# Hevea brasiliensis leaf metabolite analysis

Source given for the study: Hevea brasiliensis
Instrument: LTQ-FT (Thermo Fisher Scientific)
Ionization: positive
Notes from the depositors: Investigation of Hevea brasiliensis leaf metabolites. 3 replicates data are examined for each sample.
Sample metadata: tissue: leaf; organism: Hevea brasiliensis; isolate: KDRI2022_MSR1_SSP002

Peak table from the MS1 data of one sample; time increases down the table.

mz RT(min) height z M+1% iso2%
769.268 33.56 3.5e4 1 33 -
380.032 33.68 6.1e4 1 21 -
393.189 33.77 2.5e5 1 22 -
371.207 33.77 1.4e5 1 21 -
388.233 33.77 1.3e5 1 19 -
763.388 33.77 7.9e4 1 56 9
393.178 33.77 5.2e4 1 17 -
377.042 33.77 4.1e4 - - -
393.185 33.79 4.3e4 - - -
377.042 33.86 4.1e4 - - -
729.276 33.96 7.4e4 1 48 -
769.269 33.98 7.5e4 1 44 7
764.314 33.98 6.6e4 1 40 8
449.108 34.07 1.6e5 1 12 -
471.090 34.07 1.2e5 1 17 -
235.181 34.07 1.1e5 - - -
380.032 34.07 5.3e4 - - -
625.226 34.24 3.8e4 1 38 -
380.032 34.40 5.8e4 1 19 12
235.181 34.43 1.2e5 - - -
380.032 34.54 5.5e4 1 21 -
769.269 34.54 4.1e4 1 37 22
729.276 34.54 4.0e4 1 49 -
495.184 34.68 1.1e5 1 31 -
309.999 34.70 4.4e4 - - -
615.169 34.73 4.9e4 1 32 -
380.032 34.87 5.9e4 1 20 12
235.181 34.89 1.1e5 - - -
308.001 34.89 4.9e4 - - -
577.205 34.89 3.7e4 1 30 -
309.998 34.91 4.4e4 1 16 28
235.181 34.93 1.2e5 - - -
748.264 34.98 1.1e5 1 39 -
309.999 35.03 3.7e4 - - -
1034.554 35.05 1.1e5 1 52 17
601.190 35.05 7.3e4 1 32 -
528.771 35.05 7.1e4 2 56 -
596.234 35.05 4.8e4 1 13 -
578.406 35.05 4.0e4 - - -
794.325 35.12 1.2e5 1 36 -
799.280 35.12 7.9e4 1 45 -
718.254 35.12 5.8e4 1 32 -
627.244 35.19 3.3e5 1 26 4
824.318 35.19 1.3e5 1 42 -
824.290 35.19 1.3e5 1 42 -
443.644 35.19 5.8e4 - - -
627.235 35.19 5.1e4 - - -
412.155 35.19 3.8e4 - - -
829.291 35.23 5.9e5 1 40 9
824.335 35.23 5.7e5 1 39 9
829.245 35.23 1.3e5 1 41 9
829.273 35.23 1.2e5 1 36 -
380.032 35.23 5.9e4 - - -
571.179 35.23 4.1e4 - - -
414.645 35.23 3.8e4 - - -
764.314 35.26 7.6e4 1 34 9
769.269 35.30 7.5e4 1 40 13
377.042 35.30 4.6e4 - - -
799.280 35.34 1.0e5 1 40 9
794.309 35.34 4.1e4 1 41 -
376.038 35.36 2.7e5 1 18 -
810.918 35.36 1.4e5 - - -
235.181 35.36 1.4e5 1 15 -
794.325 35.36 1.1e5 1 31 9
380.032 35.36 6.9e4 1 24 -
376.029 35.36 5.5e4 - - -
461.200 35.41 3.7e4 - - -
235.181 35.55 1.0e5 - - -
995.354 35.57 3.9e4 1 47 -
769.269 35.59 1.1e5 1 42 9
764.314 35.59 1.0e5 1 40 -
441.246 35.59 4.8e4 - - -
436.291 35.59 3.7e4 - - -
380.032 35.62 6.9e4 - - -
235.181 35.84 1.2e5 - - -
442.265 35.84 3.6e4 - - -
380.032 35.98 6.3e4 - - -
671.161 36.03 3.4e5 1 27 6
693.144 36.03 7.4e4 1 33 -
671.131 36.03 4.6e4 1 36 -
671.150 36.06 6.9e4 - - -
235.180 36.09 1.2e5 - - -
458.227 36.13 4.3e4 - - -
899.484 36.15 6.2e4 - - -
439.254 36.15 5.3e4 - - -
619.277 36.15 4.6e4 1 34 -
641.151 36.19 7.7e4 1 18 -
447.219 36.19 6.1e4 - - -
447.220 36.25 4.6e4 - - -
380.032 36.27 3.8e4 - - -
629.260 36.36 5.4e4 1 38 -
808.340 36.36 3.6e4 1 41 -
376.038 36.39 2.3e5 1 21 -
810.416 36.39 1.5e5 1 42 -
235.181 36.39 1.3e5 - - -
380.032 36.39 6.3e4 1 20 12
376.029 36.39 4.5e4 1 19 89
376.035 36.39 4.2e4 - - -
309.999 36.43 4.3e4 - - -
810.400 36.50 4.1e4 - - -
